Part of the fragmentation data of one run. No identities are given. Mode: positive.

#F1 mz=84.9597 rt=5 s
67.9354 100
61.9282 11
67.9685 6
67.9829 5

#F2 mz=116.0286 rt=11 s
72.9372 100
75.0010 74
72.0812 43
60.9868 34
60.9364 17
76.9263 13
61.0087 4
72.9855 4
70.0649 4
61.0243 2
75.0386 2

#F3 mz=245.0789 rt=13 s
93.9739 100
182.9247 60
76.9262 47
96.9132 44
113.9042 40
209.8733 40
157.8963 13
156.1776 11
105.0628 9
147.1762 9
156.1947 6
145.8486 6
80.0294 6
96.9397 5
94.0213 4
209.9182 4
182.9861 3
76.9707 2

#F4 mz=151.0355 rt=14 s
66.0189 100
68.9810 78
68.0158 59
104.9574 42
67.0193 40
82.0133 27
69.9847 19
135.0267 18
135.8997 14
96.9868 10
69.0265 6
68.0404 6
70.9783 5
82.0452 3
105.0014 2
66.0574 2

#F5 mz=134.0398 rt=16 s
60.9862 100
118.9193 70
76.9975 25
75.0015 18
64.9259 14
69.9109 12
61.0197 5
69.9247 2

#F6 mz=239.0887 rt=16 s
84.9592 100
96.9604 91
199.8528 91
151.8996 62
170.8638 60
167.9144 44
109.9674 43
222.0526 33
136.8667 14
222.0712 10
85.0053 4

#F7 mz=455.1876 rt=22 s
398.8435 100
131.9262 84
401.2567 64
196.8501 63
375.8210 62
428.7609 55
345.7649 55
402.7882 47
394.6921 45
371.7696 36
422.8426 30
350.7690 28
384.4576 24
376.6930 21
389.3701 18
377.8300 17
371.8005 14
440.2775 14

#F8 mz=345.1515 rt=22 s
136.0603 100
345.1507 39
308.2989 27
309.8181 26
311.8322 17
311.1637 8
205.1505 7
280.3395 6
286.8559 6
261.7823 5
280.0520 4
280.9788 4
179.1754 3
312.1156 3
231.2030 3
210.8452 3
279.9817 2
309.8698 2

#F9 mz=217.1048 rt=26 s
200.9188 100
83.0487 91
136.9202 75
144.9101 58
129.8788 39
118.9211 31
198.9297 20
140.0837 16
199.1502 11
214.2390 8
200.9668 7
198.9537 5
118.9473 5
200.9910 4
83.0976 4
158.1359 3
198.9787 3
167.0380 3

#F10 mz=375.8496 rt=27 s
62.9997 100
86.9545 87
364.7653 84
286.8026 82
271.8644 62
250.8312 46
328.8380 39
229.0708 33
85.0606 31
289.8476 30
339.8289 26
340.4172 25
152.0571 21
340.9869 16
369.0622 13
370.2593 12
229.2908 12
271.9083 11

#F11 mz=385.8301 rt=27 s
201.8633 100
84.0424 63
351.8358 55
137.0549 37
297.8436 33
374.2173 30
272.8158 29
367.8380 25
305.8818 20
174.0487 13
334.8068 10
321.1101 10
188.1209 6
173.9690 6
329.2292 6
201.9243 5
332.2398 5
78.0742 4

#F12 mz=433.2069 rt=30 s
354.7843 100
248.8390 76
155.0674 61
311.8355 55
295.8655 48
174.0852 47
364.3800 33
397.7704 26
416.8410 24
402.3945 21
388.7821 17
396.8202 15
368.7055 13
387.7935 11
155.0944 8
248.9034 5
98.1199 5
354.8971 3

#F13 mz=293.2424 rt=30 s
189.8440 100
217.8232 76
186.9068 44
201.9239 42
259.8908 41
276.9022 34
217.8517 22
237.0966 17
160.1332 16
198.9646 16
199.7696 11
201.9538 10
182.0417 9
186.9417 8
171.8794 7
189.8979 6
122.9828 6
291.3657 4

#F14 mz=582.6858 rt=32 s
515.1626 100
463.7216 70
566.7083 66
509.8951 60
498.2022 50
351.2234 48
490.0788 36
424.1300 24
505.2158 24
344.7140 21
200.1269 20
528.7484 19
506.7901 19
506.7658 19
478.7235 18
108.8868 16
478.7410 14
425.9459 14

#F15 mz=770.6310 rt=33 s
690.7200 100
680.0797 98
674.6680 43
337.3558 35
737.6224 33
725.5739 32
735.5829 31
600.6259 30
756.9568 28
254.3154 27
603.0062 26
523.2382 22
497.7263 19
559.6210 18
674.6970 17
313.7403 16
693.6344 15
718.2432 15

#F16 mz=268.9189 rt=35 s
231.0251 100
156.8875 79
212.8932 63
152.0548 63
144.1734 59
248.9262 58
135.0330 56
160.9135 41
96.9346 33
179.0264 32
157.1583 18
152.0828 9
135.0775 8
231.0908 6
135.0937 5

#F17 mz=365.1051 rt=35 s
119.0482 100
152.0578 91
140.9236 56
332.0437 49
311.8338 47
289.8367 19
285.7926 9
152.1046 7
119.0877 7
311.8733 4
285.8044 4

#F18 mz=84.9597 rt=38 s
61.9315 100
78.8407 25
75.7485 15
61.9693 5
67.4532 5

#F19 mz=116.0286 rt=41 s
72.9860 100
70.0652 84
75.0000 79
72.9356 74
74.9379 49
76.9279 11
75.0225 6
84.9603 5
74.9636 4
73.0330 3

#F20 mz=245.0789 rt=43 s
186.8818 100
212.8691 63
188.9064 49
113.8929 45
113.9042 43
160.9878 43
144.9193 22
85.0691 16
209.1361 9
186.9417 7
195.9720 5
161.0194 5
84.9549 5
212.9115 5
186.9516 4
188.9776 3

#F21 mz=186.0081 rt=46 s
96.9606 100
97.9612 22
100.9561 18
84.9587 16
125.9629 11
72.9354 11
100.9301 9
60.9358 9
86.9465 8
102.9540 7
124.9651 7
99.9663 6
128.9583 5
103.9612 3
85.9441 3
97.0164 3

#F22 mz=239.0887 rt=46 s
135.8680 100
102.0897 94
71.9293 55
194.0519 53
138.8683 27
223.9758 21
135.8970 19
150.1071 15
166.9131 14
71.9448 12

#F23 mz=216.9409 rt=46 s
136.9306 100
171.8595 56
111.0405 48
102.0631 45
198.9274 42
112.1092 39
112.0476 38
172.8589 29
125.1058 28
185.0399 22
84.9589 21
176.9891 20
124.8946 18
88.9568 16
138.9707 3
102.0914 3
171.9337 2

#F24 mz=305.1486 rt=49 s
259.1450 100
230.9027 48
181.0251 42
141.9582 38
259.1131 30
187.0510 29
189.0186 29
248.8246 29
274.9075 23
185.0592 23
72.0796 23
260.1443 19
257.1323 15
203.8622 15
262.1322 14
230.0921 13
184.1801 12
140.1230 12

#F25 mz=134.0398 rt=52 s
62.9837 100
92.9005 94
75.0032 66
128.9022 61
60.9851 45
94.9441 37
119.0344 21
128.9538 18
128.9342 6
74.0026 4
63.0168 4

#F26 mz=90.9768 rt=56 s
89.8354 100

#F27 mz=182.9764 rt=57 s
97.9682 100
112.1106 52
97.7312 4
98.0221 3
112.1674 2

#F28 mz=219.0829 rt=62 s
159.0512 100
177.0600 69
86.9917 50
62.9809 49
219.0830 43
82.9442 31
61.9970 22
90.9767 17
177.1132 4
63.0142 3

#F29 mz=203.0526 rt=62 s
112.1112 100
84.0787 44
72.0812 18
84.1063 2

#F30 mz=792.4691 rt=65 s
254.8227 100
432.6860 84
550.6007 78
668.5188 70
548.6064 63
726.4702 55
208.8894 53
562.6481 52
792.4638 51
552.6027 50
256.8181 49
196.8613 47
562.5857 44
560.6426 42
676.8436 41
612.5506 38
554.8030 36
174.1027 36

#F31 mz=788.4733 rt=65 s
670.5085 100
548.6023 81
430.6901 61
546.6125 59
722.5167 56
730.5195 53
434.6873 52
722.4785 51
730.4707 49
521.1722 48
658.6863 42
668.5167 39
674.5544 38
488.6537 32
256.8182 30
350.7356 27
548.9901 21
444.3557 19

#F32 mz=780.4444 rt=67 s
664.5255 100
428.7010 62
546.6082 58
80.9468 53
430.6921 50
490.6515 49
432.6972 44
606.5675 41
724.4810 37
544.6154 35
548.6111 33
608.5623 31
488.6523 27
662.5338 25
374.7255 25
666.5217 24
200.8586 22
372.7289 22

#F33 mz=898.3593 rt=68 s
782.4364 100
664.5124 59
606.5637 59
314.7740 46
710.3391 33
666.5158 32
780.4401 26
432.6920 26
662.5212 23
665.2189 22
784.1314 21
784.4434 21
292.8096 18
546.6047 17
616.1484 15
447.5020 13
783.2067 13
381.0880 13

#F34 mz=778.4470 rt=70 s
664.5311 100
778.4444 50
604.5690 46
546.6111 45
432.6898 32
256.8192 26
316.7682 21
662.5336 20
428.6928 19
548.6048 15
254.8237 14
146.8299 10
258.8142 9
665.1164 9
544.6110 8
312.7797 8
196.8643 8
313.2354 7

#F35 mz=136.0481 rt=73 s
80.9474 100
72.3273 16
63.6510 13
82.1839 5
81.3529 4
82.1934 3

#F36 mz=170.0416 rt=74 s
124.0864 100
92.6898 33
124.6798 15
105.3269 14
124.6060 14

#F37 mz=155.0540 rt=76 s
70.0641 100
93.0422 53
110.0695 45
155.0535 29
138.1449 18
93.0596 10
138.1660 4

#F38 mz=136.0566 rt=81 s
80.9481 100
77.0152 37
81.0455 18
80.9857 4
77.0411 4
80.9969 3

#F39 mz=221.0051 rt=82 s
91.0558 100
95.0577 64
93.0703 60
165.0498 46
79.0529 32
88.9967 24
79.0610 16
87.0186 10
164.7971 7
165.0878 6
121.0210 5
95.0937 4
93.1126 4
91.1093 3

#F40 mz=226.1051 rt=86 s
140.1428 100
80.9471 81
167.0511 56
88.0178 12
205.2251 12
60.0777 9
140.1807 6
80.9960 4

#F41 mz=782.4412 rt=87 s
668.5145 100
666.5253 76
548.6060 71
664.5239 68
546.6187 61
432.6960 52
436.6821 49
606.5668 44
782.4398 41
374.7296 35
488.6510 33
604.5623 26
608.5645 21
552.5995 16
550.6149 16
548.9515 16
372.6887 15
82.9431 15

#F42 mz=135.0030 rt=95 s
96.0572 100
65.0131 58
89.8651 26
96.0926 7
65.0463 4

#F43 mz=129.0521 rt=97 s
83.0609 100
60.9852 71
84.9263 5

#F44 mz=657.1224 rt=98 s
657.1215 100
528.0710 11
370.7186 7
384.0250 6
300.0511 6
426.8570 5
620.8807 5
308.8770 4
528.9046 4
368.8278 4
352.0574 4
350.0418 3
505.4398 3
380.4030 3
385.2694 3
316.0029 2
370.2183 2
427.1302 2

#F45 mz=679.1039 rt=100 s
679.1052 100
82.9443 8
96.9222 8
661.0914 8
340.0508 7
551.0630 4
504.0537 3
384.7650 3
677.5018 3
137.9407 3
406.0210 2
528.4643 2
80.9490 2
323.1926 2
565.0665 2
374.0357 2
550.0562 1
323.7227 1

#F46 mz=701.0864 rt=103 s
701.0865 100
683.0792 41
573.0272 19
488.7705 15
686.4326 8
685.8402 8
676.8951 8
533.3220 7
204.1291 7
627.8703 7
407.2938 6
396.0042 5
558.0896 4
678.4595 3
685.8693 2
699.4180 2

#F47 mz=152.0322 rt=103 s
67.5862 100
134.0600 30
142.8036 24
72.6055 10
67.6127 6
67.6305 4
94.8496 3

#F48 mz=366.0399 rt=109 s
80.9478 100
262.0276 66
262.0569 63
174.0125 44
176.1999 36
132.9863 36
135.0014 33
156.9881 24
289.0129 16
265.9239 11
133.0449 10
296.8308 6
80.9853 5
262.1140 3
135.0216 3

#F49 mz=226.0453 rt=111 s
100.9563 100
95.0512 64
123.1159 63
226.0437 46
142.0852 27
155.0477 23
64.0903 14
118.8831 10
143.9025 10
100.9838 9
143.9654 8
100.9977 8
155.0713 2
143.9317 2

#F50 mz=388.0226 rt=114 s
214.0042 100
265.9944 80
309.9879 49
82.9457 20
331.9734 19
267.0713 18
370.0092 14
266.0531 9
327.7273 8
170.2050 5
325.1230 4

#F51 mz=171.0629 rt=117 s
131.9305 100
90.9028 55
96.9608 53
100.0204 46
138.9665 40
99.1042 35
73.9451 33
88.9084 25
95.9691 24
87.0425 21
131.9780 4
99.1322 4
100.0561 3
100.0697 3
97.0031 2
95.9957 2
88.9340 2

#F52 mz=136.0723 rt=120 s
119.0332 100
93.0440 82
119.0473 61
91.0553 59
96.0546 42
119.0915 4
91.0992 3

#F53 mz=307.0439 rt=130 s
84.0443 100
170.0795 20
193.0434 13
307.0398 8
185.0349 8
116.0146 7
76.0380 7
84.0835 3

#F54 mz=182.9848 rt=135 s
97.9686 100
99.9694 19
98.9711 18
98.9341 11
141.9348 9
98.9558 7
129.0697 5
99.9341 5
98.0120 4
112.0757 4
98.9900 3
98.0927 2

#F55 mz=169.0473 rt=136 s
96.9366 100
110.0722 75
82.0136 57
112.0739 52
89.9386 25
96.9787 8
69.0667 5
110.1038 5
110.1247 3

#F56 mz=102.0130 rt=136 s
60.9858 100
63.9298 15
87.9851 5
61.0114 5
61.0252 3

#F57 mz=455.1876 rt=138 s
455.1888 100
97.0283 34
360.9046 23
396.1821 23
260.1084 18
99.1366 11
382.9649 9
244.8736 8
81.9029 4
318.2807 4
226.8266 3
97.0716 3
97.0574 3
360.9491 2
396.2592 2
260.1814 1
244.9111 1
360.9790 1

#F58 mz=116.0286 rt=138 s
70.0640 100
73.0279 76
70.9405 29
61.9408 8
73.0776 5

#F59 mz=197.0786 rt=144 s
96.9624 100
154.8975 33
138.0645 30
84.0155 18
154.9233 6
71.1001 6
97.0065 5
97.0185 4

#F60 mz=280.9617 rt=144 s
97.1004 100
232.8709 99
102.9264 93
137.0714 53
177.0643 52
164.0545 52
72.0818 34
68.0252 27
136.9276 14
136.0578 13
177.0906 10
232.9108 7
165.8038 6
197.9056 5
139.1481 4

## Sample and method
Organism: Homo sapiens
MS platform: 6540 Q-TOF LC/MS
Preparation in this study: Intracellular metabolites extracted with cold acetonitrile/water and methanol:ACN:water; HSS T3 C18 reversed-phase UPLC, Agilent 6540 Q-TOF, positive mode, data-dependent MS/MS.
Study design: Human MAIT cells from healthy donors were stimulated for 16 h with cytokines (IL-12/IL-18), anti-CD3/CD28 antibodies or both, and compared with unstimulated cells. The study asks how TCR-dependent and TCR-independent stimulation change the intracellular metabolome.
Treatment: anti-CD3/CD28 antibodies
Time: 16 h
Material: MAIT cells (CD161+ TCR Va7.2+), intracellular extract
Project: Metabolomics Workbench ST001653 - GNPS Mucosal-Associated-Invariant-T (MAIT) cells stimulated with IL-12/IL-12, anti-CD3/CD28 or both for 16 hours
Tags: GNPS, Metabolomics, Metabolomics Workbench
